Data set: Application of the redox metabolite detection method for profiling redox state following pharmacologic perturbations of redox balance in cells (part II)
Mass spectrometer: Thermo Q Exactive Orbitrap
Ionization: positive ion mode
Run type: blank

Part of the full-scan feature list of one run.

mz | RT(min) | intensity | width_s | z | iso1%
268.103 | 14.09 | 4.9e4 | 234 | - | -
124.041 | 14.13 | 5.9e4 | 33 | - | -
146.159 | 14.20 | 5.3e4 | 24 | - | -
119.085 | 14.35 | 1.1e5 | 70 | - | -
146.171 | 14.42 | 5.3e4 | 28 | - | -
212.105 | 14.42 | 5.0e4 | 13 | - | -
90.091 | 14.49 | 4.9e4 | 153 | - | -
222.920 | 14.53 | 6.1e4 | 140 | - | -
290.268 | 14.53 | 5.7e4 | 204 | - | -
236.897 | 14.57 | 5.5e4 | 501 | - | -
124.087 | 14.60 | 6.8e5 | 9 | - | -
146.165 | 14.75 | 1.1e7 | 302 | - | -
129.138 | 14.75 | 1.3e6 | 140 | - | -
171.112 | 14.75 | 1.2e6 | 230 | - | -
128.953 | 14.75 | 7.5e5 | 39 | - | -
124.087 | 14.75 | 7.3e5 | 18 | - | -
149.023 | 14.75 | 5.2e5 | 366 | - | -
201.972 | 14.75 | 7.4e4 | 287 | - | -
212.084 | 14.75 | 6.8e4 | 11 | - | -
193.143 | 14.75 | 5.0e4 | 116 | - | -
280.104 | 14.75 | 4.8e4 | 31 | - | -
213.094 | 14.75 | 4.7e4 | 42 | - | -
177.148 | 14.75 | 4.7e4 | 26 | - | -
144.138 | 14.75 | 4.6e4 | 44 | - | -
213.159 | 14.75 | 4.6e4 | 105 | - | -
217.950 | 14.75 | 4.5e4 | 212 | - | -
146.171 | 14.82 | 4.6e4 | 22 | - | -
275.175 | 14.82 | 4.6e4 | 39 | - | -
684.200 | 14.86 | 4.9e4 | 326 | - | -
124.041 | 15.04 | 6.1e4 | 26 | - | -
212.105 | 15.04 | 6.0e4 | 15 | - | -
146.159 | 15.19 | 5.4e4 | 35 | - | -
218.984 | 15.22 | 5.6e4 | 145 | - | -
124.087 | 15.30 | 6.1e5 | 18 | - | -
146.171 | 15.37 | 5.2e4 | 20 | - | -
146.159 | 15.44 | 5.3e4 | 11 | - | -
125.038 | 15.51 | 6.7e4 | 247 | - | -
74.096 | 15.55 | 2.3e6 | 46 | - | -
119.085 | 15.66 | 1.2e5 | 66 | - | -
124.041 | 15.70 | 5.2e4 | 22 | - | -
212.084 | 15.70 | 5.0e4 | 57 | - | -
124.087 | 15.81 | 6.0e5 | 13 | - | -
146.171 | 15.81 | 5.1e4 | 15 | - | -
365.206 | 15.81 | 4.7e4 | 28 | - | -
223.954 | 15.95 | 6.1e4 | 265 | - | -
198.905 | 15.95 | 4.6e4 | 59 | - | -
74.096 | 15.99 | 2.0e6 | 15 | - | -
212.084 | 15.99 | 4.9e4 | 31 | - | -
203.006 | 16.06 | 8.5e4 | 344 | - | -
219.195 | 16.06 | 5.0e4 | 57 | - | -
219.989 | 16.06 | 4.5e4 | 112 | - | -
146.159 | 16.17 | 5.9e4 | 11 | - | -
119.085 | 16.21 | 1.2e5 | 15 | - | -
118.086 | 16.28 | 2.6e6 | 221 | - | -
129.138 | 16.28 | 1.2e6 | 59 | - | -
212.084 | 16.28 | 6.4e4 | 20 | - | -
124.041 | 16.28 | 6.1e4 | 48 | - | -
146.171 | 16.61 | 4.9e4 | 15 | - | -
124.087 | 16.68 | 5.3e5 | 18 | - | -
125.096 | 16.68 | 4.9e4 | 114 | - | -
90.091 | 16.68 | 4.5e4 | 191 | - | -
212.084 | 16.79 | 4.6e4 | 55 | - | -
119.085 | 16.86 | 1.1e5 | 37 | - | -
124.087 | 16.90 | 5.3e5 | 11 | - | -
212.105 | 16.90 | 5.7e4 | 37 | - | -
273.959 | 16.94 | 5.8e4 | 212 | - | -
274.943 | 16.97 | 5.7e4 | 212 | - | -
233.967 | 16.97 | 5.3e4 | 116 | - | -
124.041 | 16.97 | 4.9e4 | 39 | - | -
146.171 | 17.12 | 5.1e4 | 33 | - | -
171.112 | 17.34 | 8.8e5 | 212 | - | -
119.085 | 17.38 | 1.1e5 | 24 | - | -
124.041 | 17.38 | 4.6e4 | 33 | - | -
124.087 | 17.41 | 4.8e5 | 7 | - | -
212.105 | 17.45 | 4.5e4 | 13 | - | -
203.993 | 17.52 | 5.5e4 | 184 | - | -
296.925 | 17.56 | 1.0e5 | 197 | - | -
297.959 | 17.56 | 5.3e4 | 263 | - | -
119.085 | 17.63 | 1.0e5 | 9 | - | -
222.920 | 17.67 | 4.6e4 | 46 | - | -
198.001 | 17.70 | 8.9e4 | 272 | - | -
212.084 | 17.70 | 4.5e4 | 33 | - | -
146.159 | 17.70 | 4.5e4 | 22 | - | -
374.902 | 17.78 | 5.8e4 | 197 | - | -
197.016 | 17.89 | 7.2e4 | 186 | - | -
179.990 | 17.89 | 4.8e4 | 280 | - | -
124.087 | 17.92 | 5.0e5 | 7 | - | -
128.953 | 17.96 | 8.2e5 | 13 | - | -
212.105 | 17.96 | 4.8e4 | 20 | - | -
124.087 | 18.07 | 4.6e5 | 11 | - | -
146.159 | 18.11 | 5.3e4 | 11 | - | -
212.084 | 18.11 | 4.6e4 | 44 | - | -
119.085 | 18.18 | 1.2e5 | 28 | - | -
128.953 | 18.25 | 1.1e6 | 11 | - | -
90.091 | 18.25 | 4.5e4 | 42 | - | -
146.172 | 18.29 | 4.8e4 | 11 | - | -
124.087 | 18.36 | 4.7e5 | 15 | - | -
74.096 | 18.43 | 2.7e6 | 31 | - | -
146.159 | 18.43 | 4.6e4 | 18 | - | -
128.953 | 18.47 | 1.3e6 | 13 | - | -
181.939 | 18.47 | 6.6e4 | 37 | - | -
119.085 | 18.54 | 1.3e5 | 13 | - | -
124.087 | 18.58 | 4.4e5 | 9 | - | -
128.953 | 18.65 | 1.4e6 | 11 | - | -
212.105 | 18.69 | 4.5e4 | 15 | - | -
128.953 | 18.76 | 1.5e6 | 7 | - | -
128.953 | 18.98 | 2.9e6 | 13 | - | -
186.912 | 18.98 | 1.1e5 | 94 | - | -
242.914 | 19.02 | 5.8e4 | 42 | - | -
226.936 | 19.05 | 2.6e5 | 92 | - | -
140.971 | 19.09 | 2.3e5 | 96 | - | -
268.893 | 19.09 | 1.9e5 | 96 | - | -
374.856 | 19.09 | 1.5e5 | 33 | - | -
226.904 | 19.09 | 1.2e5 | 39 | - | -
316.187 | 19.09 | 1.1e5 | 72 | 1 | 21
286.928 | 19.09 | 8.9e4 | 33 | - | -
636.777 | 19.09 | 6.1e4 | 22 | - | -
378.904 | 19.09 | 5.4e4 | 39 | - | -
128.953 | 19.13 | 3.6e6 | 11 | - | -
234.917 | 19.13 | 1.2e6 | 28 | 1 | 3
274.909 | 19.13 | 8.6e5 | 26 | - | -
168.946 | 19.13 | 5.1e5 | 33 | - | -
340.881 | 19.13 | 4.8e5 | 22 | - | -
446.845 | 19.13 | 2.2e5 | 20 | - | -
358.879 | 19.13 | 1.8e5 | 33 | 1 | 18
398.871 | 19.13 | 1.4e5 | 26 | - | -
318.899 | 19.13 | 1.4e5 | 26 | - | -
486.838 | 19.13 | 1.3e5 | 18 | - | -
414.849 | 19.13 | 1.0e5 | 31 | - | -
263.145 | 19.13 | 8.6e4 | 99 | - | -
208.938 | 19.13 | 8.3e4 | 26 | - | -
530.812 | 19.13 | 7.5e4 | 22 | - | -
296.917 | 19.13 | 7.2e4 | 26 | - | -
266.896 | 19.13 | 7.1e4 | 39 | - | -
586.784 | 19.13 | 5.7e4 | 18 | - | -
480.820 | 19.13 | 5.3e4 | 31 | - | -
312.906 | 19.13 | 4.8e4 | 33 | - | -
380.873 | 19.16 | 2.7e5 | 24 | - | -
292.907 | 19.16 | 2.2e5 | 44 | 1 | 17
119.085 | 19.16 | 1.3e5 | 57 | - | -
552.810 | 19.16 | 1.1e5 | 22 | - | -
464.843 | 19.16 | 1.1e5 | 26 | - | -
402.881 | 19.16 | 1.0e5 | 22 | - | -
424.863 | 19.16 | 9.5e4 | 22 | - | -
582.271 | 19.16 | 9.3e4 | 37 | - | -
252.928 | 19.16 | 7.0e4 | 24 | - | -
570.807 | 19.16 | 6.0e4 | 22 | - | -
332.900 | 19.16 | 5.0e4 | 28 | - | -
146.171 | 19.16 | 4.8e4 | 15 | - | -
332.868 | 19.16 | 4.8e4 | 26 | - | -
484.842 | 19.16 | 4.7e4 | 26 | - | -
484.894 | 19.20 | 1.2e5 | 44 | - | -
378.878 | 19.20 | 5.8e4 | 24 | - | -
146.159 | 19.20 | 4.9e4 | 28 | - | -
129.957 | 19.20 | 4.5e4 | 31 | - | -
652.756 | 19.20 | 4.4e4 | 20 | - | -
546.792 | 19.24 | 7.5e4 | 33 | - | -
206.943 | 19.24 | 7.5e4 | 50 | - | -
308.885 | 19.27 | 1.7e5 | 53 | - | -
162.953 | 19.27 | 4.5e4 | 94 | - | -
250.891 | 19.31 | 5.2e4 | 48 | - | -
306.901 | 19.35 | 4.9e4 | 63 | - | -
280.910 | 19.38 | 4.6e4 | 107 | - | -
146.171 | 19.49 | 4.9e4 | 18 | - | -
146.160 | 19.49 | 4.8e4 | 13 | - | -
244.902 | 19.49 | 4.6e4 | 39 | - | -
146.159 | 19.53 | 5.1e4 | 31 | - | -
124.087 | 19.57 | 4.1e5 | 15 | - | -
146.171 | 19.71 | 5.4e4 | 11 | - | -
119.085 | 19.82 | 1.2e5 | 20 | - | -
124.087 | 19.93 | 4.3e5 | 35 | - | -
144.927 | 19.97 | 1.8e5 | 53 | - | -
212.105 | 19.97 | 4.9e4 | 15 | - | -
74.096 | 20.11 | 2.6e6 | 20 | - | -
118.086 | 20.15 | 2.2e6 | 44 | - | -
146.171 | 20.15 | 5.0e4 | 15 | - | -
119.085 | 20.26 | 1.2e5 | 33 | - | -
74.096 | 20.30 | 2.5e6 | 13 | - | -
128.953 | 20.48 | 9.4e5 | 7 | - | -
146.159 | 20.48 | 4.6e4 | 9 | - | -
212.084 | 20.48 | 4.5e4 | 57 | - | -
128.953 | 20.66 | 9.1e5 | 18 | - | -
124.087 | 20.73 | 3.6e5 | 13 | - | -
149.023 | 20.84 | 3.2e5 | 13 | - | -
